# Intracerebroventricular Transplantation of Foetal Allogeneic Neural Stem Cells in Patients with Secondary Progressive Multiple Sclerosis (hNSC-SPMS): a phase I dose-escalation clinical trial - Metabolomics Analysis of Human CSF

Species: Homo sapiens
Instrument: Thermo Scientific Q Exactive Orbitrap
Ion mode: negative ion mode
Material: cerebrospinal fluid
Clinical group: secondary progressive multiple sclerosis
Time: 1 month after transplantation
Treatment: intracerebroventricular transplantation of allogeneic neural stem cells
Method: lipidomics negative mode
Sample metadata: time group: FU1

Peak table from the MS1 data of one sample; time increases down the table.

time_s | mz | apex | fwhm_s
268 | 615.297 | 9.1e3 | 14
268 | 300.044 | 8.8e3 | 8
269 | 311.169 | 8.7e4 | 71
269 | 305.023 | 8.2e4 | 32
269 | 633.036 | 1.8e4 | 27
269 | 247.893 | 8.5e3 | 3
269 | 191.082 | 8.3e3 | 10
269 | 283.134 | 6.9e3 | 3
269 | 469.030 | 3.3e4 | 30
269 | 218.876 | 1.9e4 | 29
269 | 128.034 | 7.8e3 | 4
269 | 506.248 | 7.7e3 | 8
270 | 297.153 | 3.6e4 | 71
270 | 554.347 | 9.8e3 | 34
270 | 454.209 | 8.8e3 | 4
270 | 208.950 | 3.3e4 | 91
270 | 425.277 | 1.3e4 | 48
270 | 282.252 | 1.0e4 | 18
270 | 270.252 | 6.5e3 | 3
271 | 291.200 | 6.2e4 | 65
271 | 477.214 | 4.0e4 | 57
271 | 701.334 | 2.0e4 | 59
271 | 389.290 | 1.1e4 | 4
271 | 208.109 | 9.3e3 | 8
271 | 245.895 | 5.7e4 | 26
271 | 453.169 | 4.3e4 | 60
271 | 299.259 | 1.8e4 | 41
271 | 154.933 | 1.0e4 | 17
271 | 231.143 | 1.0e4 | 7
271 | 775.371 | 9.6e3 | 2
271 | 574.111 | 8.8e3 | 7
272 | 412.162 | 3.6e4 | 44
272 | 191.858 | 1.7e4 | 37
272 | 502.209 | 1.2e4 | 9
272 | 746.987 | 1.2e4 | 5
272 | 388.177 | 9.7e3 | 5
272 | 205.159 | 9.2e3 | 3
272 | 743.381 | 8.7e3 | 14
272 | 309.175 | 1.4e4 | 32
272 | 227.108 | 5.1e4 | 72
272 | 210.931 | 2.5e4 | 30
272 | 357.014 | 8.8e3 | 6
272 | 683.323 | 8.7e3 | 4
273 | 413.155 | 4.2e4 | 32
273 | 206.974 | 3.5e4 | 44
273 | 302.148 | 1.8e4 | 34
273 | 413.223 | 1.4e4 | 31
273 | 285.271 | 1.1e4 | 23
273 | 131.070 | 7.9e3 | 3
273 | 551.033 | 2.4e4 | 29
273 | 312.173 | 2.1e4 | 65
273 | 567.297 | 1.9e4 | 32
273 | 422.191 | 1.5e4 | 63
273 | 503.202 | 1.2e4 | 13
273 | 702.337 | 1.1e4 | 18
273 | 371.157 | 1.1e4 | 33
273 | 209.093 | 9.9e3 | 10
273 | 497.168 | 9.4e3 | 6
273 | 388.030 | 8.4e3 | 5
273 | 199.046 | 7.4e3 | 4
274 | 326.188 | 1.9e4 | 58
274 | 292.204 | 1.4e4 | 59
274 | 159.102 | 1.0e4 | 3
274 | 257.176 | 7.8e3 | 13
274 | 181.053 | 1.8e4 | 60
274 | 455.166 | 1.6e4 | 50
274 | 223.376 | 1.5e4 | 7
274 | 228.111 | 1.0e4 | 11
274 | 468.289 | 9.7e3 | 10
274 | 173.081 | 9.2e3 | 12
274 | 207.139 | 9.0e3 | 8
274 | 290.969 | 1.5e4 | 30
274 | 209.085 | 1.2e4 | 56
274 | 525.113 | 1.1e4 | 5
274 | 647.129 | 1.0e4 | 5
274 | 200.173 | 8.7e3 | 5
274 | 203.990 | 7.4e3 | 5
275 | 263.950 | 3.1e4 | 29
275 | 222.683 | 1.4e4 | 4
275 | 210.125 | 8.8e3 | 3
275 | 161.913 | 8.3e3 | 5
275 | 265.148 | 6.0e4 | 68
275 | 500.978 | 8.9e3 | 4
275 | 187.108 | 8.1e3 | 7
276 | 455.203 | 9.4e3 | 5
276 | 139.006 | 4.3e4 | 65
276 | 278.188 | 1.7e4 | 60
276 | 357.142 | 1.3e4 | 29
276 | 534.354 | 1.1e4 | 8
276 | 387.098 | 9.6e3 | 2
276 | 279.233 | 8.6e3 | 3
277 | 164.071 | 1.0e4 | 9
277 | 618.485 | 8.8e3 | 4
277 | 306.200 | 8.6e3 | 4
277 | 353.201 | 8.3e3 | 3
277 | 391.192 | 1.0e4 | 7
277 | 135.044 | 7.5e3 | 3
278 | 417.192 | 5.7e4 | 36
278 | 490.254 | 1.0e4 | 26
278 | 242.140 | 8.0e3 | 3
278 | 193.854 | 7.2e3 | 5
278 | 273.979 | 1.6e4 | 28
278 | 506.248 | 1.1e4 | 4
278 | 715.040 | 9.5e3 | 2
278 | 183.930 | 9.3e3 | 12
278 | 664.984 | 9.1e3 | 4
278 | 150.055 | 8.2e3 | 8
278 | 217.878 | 7.9e3 | 7
278 | 199.108 | 7.9e3 | 10
279 | 184.927 | 3.0e4 | 61
279 | 501.205 | 2.8e4 | 51
279 | 485.004 | 2.4e4 | 28
279 | 292.062 | 9.7e3 | 14
279 | 204.114 | 8.8e3 | 11
279 | 245.984 | 9.7e3 | 10
279 | 227.973 | 8.8e3 | 21
279 | 159.102 | 8.2e3 | 4
279 | 161.913 | 7.8e3 | 2
279 | 720.347 | 7.7e3 | 4
279 | 177.981 | 1.1e4 | 7
280 | 289.032 | 1.3e4 | 29
280 | 520.393 | 8.2e3 | 6
280 | 288.996 | 2.9e4 | 44
280 | 261.029 | 9.4e3 | 7
280 | 199.046 | 9.0e3 | 4
280 | 202.108 | 8.6e3 | 4
280 | 773.635 | 8.5e3 | 3
281 | 126.055 | 1.1e4 | 6
281 | 306.201 | 8.9e3 | 5
281 | 672.101 | 8.5e3 | 4
281 | 196.097 | 7.2e3 | 3
281 | 162.965 | 1.4e4 | 11
281 | 169.086 | 8.3e3 | 7
282 | 192.958 | 1.1e5 | 32
282 | 204.000 | 7.7e4 | 32
282 | 361.990 | 3.7e4 | 6
282 | 163.840 | 2.7e4 | 33
282 | 190.859 | 2.2e4 | 29
282 | 247.014 | 1.8e4 | 26
282 | 188.971 | 8.8e3 | 6
282 | 176.980 | 8.1e4 | 38
282 | 334.970 | 4.2e4 | 5
282 | 194.955 | 3.3e4 | 41
282 | 377.968 | 2.0e4 | 2
282 | 350.948 | 1.9e4 | 3
282 | 188.010 | 1.7e4 | 8
282 | 347.974 | 1.6e4 | 5
282 | 192.994 | 1.6e4 | 38
282 | 330.984 | 1.4e4 | 9
282 | 192.856 | 1.4e4 | 33
282 | 320.955 | 1.3e4 | 29
282 | 172.994 | 1.2e4 | 3
282 | 144.865 | 1.2e4 | 4
282 | 259.122 | 1.0e4 | 5
282 | 316.965 | 9.4e3 | 3
282 | 337.945 | 9.2e3 | 6
282 | 167.834 | 8.8e3 | 7
282 | 345.000 | 7.3e4 | 4
282 | 220.996 | 6.8e4 | 28
282 | 379.004 | 5.6e4 | 3
282 | 329.022 | 4.3e4 | 3
282 | 178.978 | 3.7e4 | 37
282 | 394.982 | 3.2e4 | 3
282 | 360.977 | 3.0e4 | 3
282 | 456.996 | 2.6e4 | 3
282 | 501.027 | 2.6e4 | 2
282 | 346.012 | 2.4e4 | 7
282 | 517.004 | 1.8e4 | 2
282 | 394.961 | 1.7e4 | 4
282 | 341.110 | 1.5e4 | 4
282 | 171.014 | 1.3e4 | 27
282 | 320.990 | 1.2e4 | 4
282 | 212.948 | 1.2e4 | 3
282 | 364.989 | 1.1e4 | 2
282 | 233.155 | 9.4e3 | 7
283 | 157.035 | 4.4e4 | 6
283 | 441.018 | 4.4e4 | 3
283 | 392.966 | 3.9e4 | 5
283 | 377.986 | 3.6e4 | 6
283 | 393.963 | 3.5e4 | 8
283 | 378.984 | 3.2e4 | 4
283 | 194.981 | 2.7e4 | 4
283 | 222.977 | 2.5e4 | 3
283 | 284.991 | 2.3e4 | 3
283 | 220.014 | 1.5e4 | 82
283 | 301.981 | 1.4e4 | 2
283 | 279.076 | 1.3e4 | 3
283 | 238.990 | 6.0e4 | 4
283 | 237.992 | 4.8e4 | 4
283 | 303.023 | 3.7e4 | 3
283 | 269.013 | 3.3e4 | 3
283 | 254.949 | 2.7e4 | 3
283 | 194.928 | 2.7e4 | 2
283 | 425.041 | 2.7e4 | 3
283 | 223.376 | 2.6e4 | 3
283 | 190.986 | 1.9e4 | 9
283 | 352.934 | 1.6e4 | 2
283 | 201.323 | 1.6e4 | 2
283 | 523.022 | 1.5e4 | 2
283 | 286.001 | 1.5e4 | 33
